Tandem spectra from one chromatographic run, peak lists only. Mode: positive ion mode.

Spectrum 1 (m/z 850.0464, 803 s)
mz,intensity
175.9881,3
184.0736,10
185.0800,2
227.9261,4
228.9079,2
245.9381,3
299.9251,2
543.9627,4
544.9655,2
563.9608,2
675.9778,12
808.0007,100
808.9407,3
809.0076,19
810.0052,6
850.0519,9

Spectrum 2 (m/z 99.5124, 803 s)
mz,intensity
88.0046,34
97.0100,100
98.0017,6

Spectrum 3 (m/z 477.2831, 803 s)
mz,intensity
87.0417,8
109.1002,8
153.0934,9
154.0624,9
182.0853,7
194.1293,11
241.0366,7
247.0930,8
249.1788,8
251.0512,18
263.0881,8
307.1134,22
308.1149,16
345.1892,7
363.1753,13
419.2399,10
431.3591,9
475.2144,17
475.2638,7
475.3206,11
475.4073,12
477.2825,100

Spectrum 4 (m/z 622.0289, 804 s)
mz,intensity
212.9171,3
227.9271,3
245.9355,2
254.9278,2
269.9352,2
287.9500,3
288.9306,2
289.9410,2
290.9280,2
291.9400,2
311.9510,2
351.9541,2
393.9757,3
413.9777,3
415.9739,2
455.9797,2
475.9918,2
477.9940,4
540.0076,11
541.0064,1
558.0159,3
622.0298,100

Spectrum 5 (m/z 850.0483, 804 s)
mz,intensity
175.9887,4
184.0726,7
236.9583,2
245.9377,3
247.9342,2
319.9284,3
359.9492,3
451.9535,2
675.9803,7
808.0002,100
809.0012,16
810.0102,3
850.0469,10

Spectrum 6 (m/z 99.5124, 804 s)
mz,intensity
76.9349,6
78.9988,7
79.9979,5
83.9976,10
84.9478,9
88.0045,35
88.9998,21
97.0099,100
98.0080,11

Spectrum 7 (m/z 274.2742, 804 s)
mz,intensity
101.0596,10
119.0857,14
133.9288,30
135.9246,5
151.9380,10
199.0703,7
209.1840,7
225.0775,7
230.2431,10
231.0862,11
232.0353,6
232.1035,8
237.8708,5
254.0215,6
254.2483,12
271.8791,17
274.2769,100

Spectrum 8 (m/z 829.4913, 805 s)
mz,intensity
97.1011,10
125.0006,15
147.1184,9
183.0621,10
184.0728,100
185.0807,16
186.0800,14
191.0090,9
204.0477,9
247.1022,9
248.0536,9
491.2475,13
499.3012,10
693.9708,12
728.0433,10
784.0109,9
808.5925,11
822.6186,9
826.5881,10
827.4335,11
827.5763,13
829.4923,92

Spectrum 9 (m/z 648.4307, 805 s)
mz,intensity
99.0815,31
111.0813,32
119.0481,36
199.0968,33
213.1103,33
221.1539,49
233.1952,36
235.0921,35
265.1383,32
277.2118,72
280.1270,40
287.1192,36
323.1492,33
323.2132,36
443.2233,32
541.2620,32
602.6153,35
607.3965,51
645.5014,37
646.4283,43
646.5616,33
648.4258,100

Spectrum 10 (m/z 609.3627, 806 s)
mz,intensity
79.0572,2
102.0654,2
123.0427,2
140.0428,2
140.0682,2
168.0354,2
187.0804,1
190.9041,2
198.1202,2
207.0693,2
208.8835,1
233.1532,2
271.1524,2
310.3168,2
314.1216,1
359.1712,2
379.1699,2
501.2356,1
607.2932,2
607.4609,2
607.5800,3
609.3618,100

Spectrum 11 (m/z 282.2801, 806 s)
mz,intensity
107.0881,20
109.0963,15
111.1176,17
113.9056,14
114.0904,14
115.9605,24
123.0793,16
137.1021,14
153.0948,18
200.9001,18
210.8849,18
215.8897,51
228.8883,27
230.8645,16
233.8970,24
241.8951,16
243.8846,54
249.9178,16
251.9112,16
261.8959,100
279.9052,36
282.2838,56

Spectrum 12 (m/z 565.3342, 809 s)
mz,intensity
124.0834,2
135.0839,2
151.0353,2
201.0127,3
235.1587,2
281.2928,9
282.2801,45
283.2811,14
299.3025,11
309.3217,5
310.3105,59
311.3113,7
327.3343,5
333.2801,2
351.2885,2
401.1366,3
511.8418,2
519.3316,3
529.3619,3
547.5604,2
563.3093,3
565.3350,100

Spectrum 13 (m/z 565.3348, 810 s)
mz,intensity
115.0754,2
157.9274,2
180.8748,3
203.0581,2
269.1721,2
281.2982,9
282.2794,74
283.2848,11
284.2825,3
299.3016,13
309.3252,8
310.3098,63
311.3139,11
320.2755,2
327.3398,8
328.3503,4
394.3755,2
453.2094,4
493.2188,2
520.4807,2
550.3992,3
565.3384,100

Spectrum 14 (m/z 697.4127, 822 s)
mz,intensity
101.0728,3
141.0516,3
184.0715,4
190.9011,11
199.0417,3
213.0218,4
214.1147,3
245.2220,3
258.9019,3
271.1463,3
289.1607,3
295.1763,2
313.1613,2
318.2401,3
327.1385,2
359.1685,4
387.2080,2
580.7486,3
586.8604,3
607.3987,3
676.9058,3
697.4172,100

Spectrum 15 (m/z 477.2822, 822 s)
mz,intensity
111.0563,5
122.9935,4
123.0804,4
151.0334,3
187.0788,5
227.0821,6
251.0437,4
301.1268,5
319.2520,5
339.1427,6
364.1673,3
399.2914,3
405.1820,4
419.1849,4
419.2284,4
420.1708,4
420.2352,3
432.2501,3
433.4556,5
475.2608,4
475.3215,3
477.2816,100

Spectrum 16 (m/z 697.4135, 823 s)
mz,intensity
81.0686,3
101.0631,3
122.0338,3
165.1179,2
168.0103,3
184.0692,7
190.9042,7
209.0955,3
221.1220,3
266.8886,3
272.1205,3
281.1801,2
303.2661,2
311.1437,2
325.1669,2
330.1597,3
359.1773,3
401.9763,3
527.2366,3
651.4077,3
695.6229,4
697.4159,100

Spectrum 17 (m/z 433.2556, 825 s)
mz,intensity
82.9437,7
121.0989,9
147.0064,9
155.1472,7
158.0225,8
160.9695,7
165.0970,9
167.0694,21
181.0588,7
187.9359,8
197.0715,7
226.0437,8
227.1021,6
248.2446,8
273.1785,6
302.1592,10
357.0317,8
393.9525,9
399.2095,8
431.2504,7
431.3195,6
433.2606,100

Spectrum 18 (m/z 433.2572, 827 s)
mz,intensity
86.0960,12
157.0315,12
167.0676,14
182.8834,19
184.0744,27
186.8423,17
189.9781,12
205.0478,12
221.1140,11
233.0379,13
260.9330,11
261.2599,11
264.2134,20
273.0725,13
290.1148,14
295.1525,16
393.1689,12
398.2813,11
428.3165,17
431.2974,21
431.3476,42
433.2609,100

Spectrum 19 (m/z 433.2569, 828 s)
mz,intensity
83.0847,7
123.0795,7
165.0904,7
167.0908,7
169.0306,7
181.0293,8
181.0903,7
184.0718,14
187.1123,8
193.0857,13
195.1321,8
209.1558,8
210.0955,9
242.0031,8
263.0381,8
327.9783,8
339.1222,9
377.3324,10
426.2955,9
430.3795,7
431.2228,7
433.2576,100

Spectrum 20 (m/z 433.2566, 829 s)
mz,intensity
90.9603,13
125.0981,11
152.0486,10
164.0869,11
169.9895,12
184.0014,15
184.0784,29
189.0071,10
212.9668,11
236.1057,11
255.9877,14
262.8327,13
264.8748,10
267.1247,12
289.1007,12
316.1557,10
364.2306,16
369.8193,11
407.3139,26
430.3821,15
431.3644,18
433.2540,100

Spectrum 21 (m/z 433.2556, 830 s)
mz,intensity
80.9458,9
95.0490,5
137.0636,6
148.0757,5
154.9351,6
167.0670,6
194.0247,5
194.9933,5
197.1335,5
205.0453,5
210.0208,5
222.9752,7
256.9733,6
331.2560,6
334.7838,5
364.2165,5
387.1644,5
390.2805,5
416.2813,5
425.2954,7
431.1774,8
433.2595,100

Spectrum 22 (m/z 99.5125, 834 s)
mz,intensity
78.9986,8
79.9961,5
83.9993,5
88.0048,37
89.0006,6
97.0094,100
98.0072,15

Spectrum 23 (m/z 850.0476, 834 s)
mz,intensity
164.9598,3
181.0832,3
184.0760,10
197.0759,5
221.1225,3
227.9234,5
228.9122,9
245.9342,5
248.9187,11
299.9281,5
319.9330,6
324.1535,3
413.1812,4
451.9435,3
563.9735,5
655.9796,3
675.9910,6
806.7085,3
807.9114,4
807.9985,100
808.9973,11
850.0432,9

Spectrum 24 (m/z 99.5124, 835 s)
mz,intensity
78.9991,26
87.0033,5
88.0038,50
89.0476,5
92.9793,5
97.0101,100
98.0067,28

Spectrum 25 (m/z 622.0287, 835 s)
mz,intensity
190.9035,5
206.9722,3
225.9300,4
229.9229,3
246.9150,4
247.9337,4
264.2682,4
287.9475,5
290.9324,4
309.9542,4
311.9501,6
331.9568,3
373.9606,4
415.9717,4
422.7332,3
477.9954,3
495.9877,3
540.0049,17
558.0176,7
619.4047,12
620.4820,3
622.0300,100

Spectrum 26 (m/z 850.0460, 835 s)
mz,intensity
184.0750,4
209.9545,3
225.9991,3
228.9096,3
245.9384,6
246.9182,3
247.9344,3
299.9217,4
309.0144,4
328.9725,3
359.9464,4
431.9460,3
523.9595,4
595.0605,3
675.9697,4
676.9792,3
808.0037,100
808.9063,4
809.0048,27
810.0018,5
839.1662,3
847.4202,3

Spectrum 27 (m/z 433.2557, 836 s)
mz,intensity
99.0848,7
123.0798,16
132.9851,7
149.1331,9
162.9067,8
171.0010,8
177.0544,7
181.0883,7
189.0021,8
199.0593,7
203.1158,7
213.0723,7
216.8866,7
216.9899,7
272.9897,7
321.1405,7
333.1669,7
372.7530,7
387.7070,7
427.3037,9
431.3436,8
433.2560,100

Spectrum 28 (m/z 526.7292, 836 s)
mz,intensity
93.0727,21
123.0400,13
139.0737,10
176.0149,10
190.9030,100
191.1019,15
191.9150,11
225.0375,11
227.0294,13
227.0953,10
288.8913,10
298.0976,12
299.8826,13
300.0324,13
363.1759,13
380.0033,16
415.8654,14
424.7028,13
449.2019,12
460.3997,11
523.3038,11
523.5065,11

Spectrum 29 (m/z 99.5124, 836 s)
mz,intensity
78.9993,5
82.0347,8
84.9452,11
88.0049,82
92.9481,4
97.0101,100
98.0077,9

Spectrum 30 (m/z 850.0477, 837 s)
mz,intensity
175.9827,2
184.0729,4
192.9047,3
210.9188,3
227.9251,4
237.9719,2
245.9359,3
247.9412,2
274.9700,3
284.8158,2
299.9265,3
317.9390,4
319.9375,2
339.9395,2
543.9676,3
563.9692,3
675.9828,6
693.9821,4
808.0003,100
809.0151,10
847.6526,2
850.0533,11

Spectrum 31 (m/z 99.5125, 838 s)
mz,intensity
76.9321,4
78.9974,17
80.9407,4
82.9374,3
83.9940,14
88.0041,40
89.0000,21
97.0098,100
98.0080,18

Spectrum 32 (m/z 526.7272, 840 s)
mz,intensity
117.9596,15
179.0015,17
190.9043,100
191.9080,19
192.9012,12
197.0599,12
197.0876,12
208.9137,42
223.1737,12
245.7828,14
260.8369,12
269.2690,19
283.1099,11
286.2787,12
301.0418,12
302.0587,12
328.3397,12
329.1547,12
345.8171,12
377.0385,15
507.3311,16
523.6055,21

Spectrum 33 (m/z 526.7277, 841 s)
mz,intensity
89.0582,15
109.0646,15
123.0929,13
140.9831,23
143.1625,13
179.9049,13
190.9022,100
191.9209,15
195.9671,13
246.8613,14
267.2817,17
282.2719,20
284.1849,17
305.1762,17
316.9766,13
335.1180,17
339.1816,16
355.2273,15
387.1988,17
416.0080,14
450.8016,16
525.1683,15

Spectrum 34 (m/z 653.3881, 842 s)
mz,intensity
183.0654,2
190.8981,4
207.0941,3
221.0788,3
225.0415,3
252.2813,3
254.0254,2
261.0401,3
264.2693,49
265.2751,8
271.1526,3
282.2794,7
283.2742,6
293.1852,2
403.1917,3
513.2593,2
603.6384,2
614.6113,4
632.6340,17
633.6445,8
634.6501,9
653.3909,100

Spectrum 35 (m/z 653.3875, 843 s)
mz,intensity
122.1055,2
140.0429,2
155.0332,4
170.0898,3
190.9057,2
198.0219,2
208.0454,2
211.1766,2
234.1931,2
252.2654,3
253.2746,2
264.2689,42
265.2708,12
266.2730,2
282.2788,3
308.8646,2
614.6089,3
615.6380,3
632.6396,16
633.5774,2
633.6434,11
653.3851,100

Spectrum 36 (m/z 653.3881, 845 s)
mz,intensity
155.0354,2
190.9031,3
199.0584,2
202.1263,1
223.0881,1
250.2523,1
252.2691,3
264.2698,27
265.2721,4
282.2779,2
283.2825,3
315.1454,1
419.1869,2
487.1611,2
566.6022,1
614.6200,2
615.6387,2
632.6333,18
633.6418,9
634.6378,6
635.6628,2
653.3878,100

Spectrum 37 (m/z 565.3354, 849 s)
mz,intensity
97.0264,2
116.0741,2
137.0566,2
156.0365,1
181.0835,3
209.0826,2
223.0609,1
226.0837,2
263.2419,1
282.2812,14
309.3253,2
310.3097,8
311.3181,2
327.3398,2
338.9666,2
341.1595,1
352.8106,2
368.7443,1
456.9711,2
551.5627,1
563.2615,2
565.3370,100

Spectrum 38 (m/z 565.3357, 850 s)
mz,intensity
85.0297,2
99.0812,2
101.0751,2
187.0215,1
190.9030,1
214.0798,1
216.8907,1
271.1448,2
282.2812,5
283.2797,4
299.3066,4
309.3255,2
310.3106,8
311.2996,2
315.1366,2
327.3420,4
328.3427,2
405.2099,1
410.7758,1
517.0951,1
521.3337,2
565.3327,100

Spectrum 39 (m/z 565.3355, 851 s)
mz,intensity
80.9464,3
83.0857,2
147.1131,2
153.0515,2
177.0838,2
181.0827,2
209.0857,2
237.1127,6
271.1611,2
279.1690,2
281.2926,7
282.2787,13
283.2782,4
291.9430,2
300.3102,2
301.8811,3
310.3127,17
311.3115,4
312.3130,2
449.2596,2
563.2738,2
565.3337,100

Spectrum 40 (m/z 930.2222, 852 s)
mz,intensity
151.0450,13
161.0178,18
216.9734,14
221.0951,21
223.0614,15
281.0486,18
283.1476,13
286.0049,15
299.0627,15
305.9843,28
355.0667,19
357.0554,14
362.0167,18
372.0995,26
373.0980,15
431.0972,13
447.1092,28
477.1014,15
489.2015,13
521.2999,15
926.7518,14
930.2309,100

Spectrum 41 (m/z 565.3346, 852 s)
mz,intensity
115.9691,2
137.0467,2
169.0837,3
208.0690,2
237.1111,2
254.8963,2
282.2771,9
283.2809,3
299.3029,4
307.0720,2
309.3242,3
310.3132,12
315.1787,3
325.1285,2
327.3429,3
401.1014,2
476.7287,2
507.4692,2
562.3854,2
563.2802,2
563.3627,2
565.3369,100

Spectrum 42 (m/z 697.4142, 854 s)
mz,intensity
95.0485,3
161.0947,2
174.9927,2
184.0761,3
190.9034,13
206.8887,2
207.0335,3
208.9073,2
235.8867,2
257.1356,3
287.1148,4
301.0461,2
311.1551,2
315.1781,3
371.0267,2
397.3828,2
417.2030,2
447.2192,2
575.4611,2
671.9427,2
695.4575,2
697.4146,100

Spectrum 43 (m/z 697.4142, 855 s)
mz,intensity
164.1137,3
184.0774,2
190.9014,12
191.9025,7
193.0202,3
196.8583,2
208.9157,3
225.8761,2
259.9717,2
272.1180,3
276.1370,2
289.1611,2
323.1588,2
331.1417,2
358.8049,2
359.8134,2
360.8224,3
403.0142,2
447.1972,3
497.5639,2
625.3140,3
697.4125,100

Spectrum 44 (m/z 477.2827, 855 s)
mz,intensity
80.9467,21
97.0689,4
115.0748,4
123.0440,4
134.9976,4
140.0406,4
155.1078,4
167.0308,5
181.0850,4
183.0654,4
233.1496,4
235.0916,4
332.1481,4
337.2751,5
365.1858,5
419.2444,4
433.1042,4
475.1298,4
475.2284,7
475.2816,5
475.3405,8
477.2821,100

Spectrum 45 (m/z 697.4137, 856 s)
mz,intensity
171.0991,2
180.8687,2
183.0597,2
184.0766,4
190.9013,16
191.9010,4
193.0008,2
196.8632,2
199.9996,2
208.9069,3
215.0340,2
239.2557,2
271.1575,4
312.9414,3
323.0107,2
338.8463,2
360.8011,2
449.3867,2
519.6982,3
654.8163,2
694.4441,2
697.4129,100

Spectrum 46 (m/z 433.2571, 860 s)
mz,intensity
113.0603,8
123.0483,9
128.0602,7
133.1062,8
137.0554,9
167.0025,7
167.0360,7
184.0728,7
187.1510,13
209.0884,9
211.0438,7
249.1383,7
265.1042,8
291.0668,8
326.9379,7
341.0862,8
375.2027,7
389.2725,11
418.3915,13
431.1941,16
431.3945,12
433.2582,100

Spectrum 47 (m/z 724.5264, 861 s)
mz,intensity
91.0573,19
98.0697,18
123.0416,46
184.0748,64
184.9878,21
226.0498,19
241.9466,22
253.1460,19
281.0525,19
287.0172,26
299.0601,25
335.1374,25
337.2870,26
361.2746,100
364.2636,59
384.7706,23
475.2461,23
609.3432,24
685.4312,28
721.4789,27
722.4749,23
724.5297,24

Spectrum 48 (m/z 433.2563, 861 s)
mz,intensity
80.9470,15
113.0593,12
166.0932,12
197.0626,12
210.0591,11
224.0971,13
241.0345,14
252.9781,11
262.2542,12
265.2675,18
268.1222,19
285.1296,14
296.0316,12
321.1227,14
328.2354,15
354.1928,11
417.3105,18
426.8337,12
431.3488,39
431.4004,14
431.4398,10
433.2530,100

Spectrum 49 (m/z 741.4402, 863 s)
mz,intensity
75.0328,4
80.9469,9
93.0707,4
145.9996,4
184.0741,22
185.0784,4
190.9034,4
197.0780,4
211.0758,3
273.9100,4
277.1273,3
295.1501,3
303.8759,4
306.2781,4
425.1394,3
503.1153,3
601.5188,16
602.5278,7
661.0677,3
695.4421,4
738.5214,8
741.4404,100

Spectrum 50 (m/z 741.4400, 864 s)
mz,intensity
82.9452,7
101.0728,4
122.0262,3
147.0545,3
184.0735,15
197.0606,3
199.0597,3
207.0376,4
240.1014,4
299.0615,8
322.9867,4
355.0705,5
461.3423,4
492.5862,3
544.0744,4
546.6159,4
597.4842,4
601.5175,19
602.5279,10
738.5179,6
739.5014,4
741.4430,100

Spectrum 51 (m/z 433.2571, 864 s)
mz,intensity
90.9781,6
109.1002,9
119.0853,7
123.0815,6
137.1038,7
141.0350,7
179.0684,7
184.0749,14
190.9017,11
191.9084,6
217.0483,6
219.1020,7
263.0504,6
265.0643,9
265.1036,6
271.1868,7
373.1404,6
386.2761,6
430.3886,8
431.2416,11
431.3313,6
433.2566,100

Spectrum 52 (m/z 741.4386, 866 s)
mz,intensity
80.9469,8
95.0865,6
107.0887,6
120.9701,6
123.0410,5
155.0650,5
184.0788,10
191.1037,5
209.0774,6
213.0394,5
239.0905,5
299.0656,12
309.2090,7
331.9465,5
466.2292,6
484.0738,5
563.2625,5
601.5067,13
603.5143,5
738.4737,7
739.5165,7
741.4415,100

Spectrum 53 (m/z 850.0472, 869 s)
mz,intensity
170.0185,4
179.0594,4
184.0748,21
247.9298,5
251.1274,4
285.0413,4
285.2860,5
305.9265,5
328.9723,4
385.1805,6
469.4680,5
485.9205,4
545.3678,4
655.9766,7
665.5120,5
666.6318,5
675.9784,7
677.9386,5
808.0004,100
808.8972,7
809.0100,13
850.0495,10

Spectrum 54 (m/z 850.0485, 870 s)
mz,intensity
124.9393,6
137.9875,8
184.0720,20
185.9510,7
212.9149,9
245.9380,6
268.0980,6
276.8098,6
278.9298,6
299.9311,7
317.9327,10
319.9296,6
411.9353,7
538.7435,5
543.3065,6
560.5244,7
642.6992,6
675.9880,11
807.9984,100
809.0076,21
834.5992,10
848.5388,7

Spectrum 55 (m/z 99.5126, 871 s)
mz,intensity
78.9994,15
88.0056,28
89.0039,5
97.0100,100
97.9969,5
98.0095,8

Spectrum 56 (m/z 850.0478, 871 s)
mz,intensity
144.1189,8
184.0721,22
199.0790,7
206.8922,7
211.0657,7
215.1795,7
298.9147,8
324.9361,7
327.1740,7
351.1865,8
358.9401,7
411.9426,7
441.0284,7
454.7084,7
469.2829,7
536.6972,7
543.9639,12
675.9779,16
807.9175,8
808.0029,100
808.9998,11
850.0480,16

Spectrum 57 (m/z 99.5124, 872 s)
mz,intensity
78.8820,6
78.9977,16
79.9984,11
84.9497,6
84.9949,7
88.0047,36
89.0001,4
97.0092,100
97.0740,3
98.0066,17

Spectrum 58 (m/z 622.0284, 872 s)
mz,intensity
190.9028,5
215.1378,5
223.0638,3
232.9189,4
254.9432,4
289.9470,5
290.9253,4
314.9318,4
331.9540,5
375.2862,4
393.9666,5
413.9951,8
455.9866,4
558.0079,5
559.5166,14
560.5058,6
560.8141,3
566.3367,4
618.5854,4
619.3985,6
620.4112,5
622.0297,100

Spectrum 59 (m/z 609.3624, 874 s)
mz,intensity
80.9480,7
122.1035,2
123.0419,2
140.0400,3
167.0684,2
170.0536,3
183.0585,2
205.0522,2
234.1245,2
258.1049,2
261.8540,2
266.1131,2
278.0605,2
299.0559,2
343.7821,2
359.1920,2
409.1835,3
499.2350,2
529.6458,2
560.5920,3
563.3548,2
609.3658,100

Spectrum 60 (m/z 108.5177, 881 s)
mz,intensity
75.9457,5
79.0000,10
81.0698,4
81.1101,5
83.9968,6
87.0061,10
88.0040,54
89.0010,5
92.9471,5
93.9554,4
97.0102,100
98.0137,28
98.9589,3
100.0170,5
101.1234,6
101.9462,5
106.0150,54
107.0114,17

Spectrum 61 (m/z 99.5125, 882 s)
mz,intensity
78.9992,18
79.9975,4
83.9962,2
88.0041,94
89.0020,14
93.0025,3
96.9851,2
97.0096,100
98.0071,32

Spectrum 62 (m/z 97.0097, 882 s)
mz,intensity
79.0005,41
88.0012,4
97.0104,100

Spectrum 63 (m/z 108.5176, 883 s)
mz,intensity
74.9987,9
78.9986,10
79.9954,6
80.9402,5
82.9955,6
83.9961,12
85.0083,20
87.0064,22
88.0040,100
88.9431,6
89.0021,19
90.0001,7
90.9996,8
93.0038,9
93.9974,9
96.0109,24
97.0103,78
98.0119,75
98.9622,10
102.9563,7
106.0132,38
107.0135,32

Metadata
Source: Homo sapiens
Mass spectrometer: maXis 4G
Preparation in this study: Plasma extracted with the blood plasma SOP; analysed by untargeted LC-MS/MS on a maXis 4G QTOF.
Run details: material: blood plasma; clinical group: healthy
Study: Nobel twin study blood plasma
Repository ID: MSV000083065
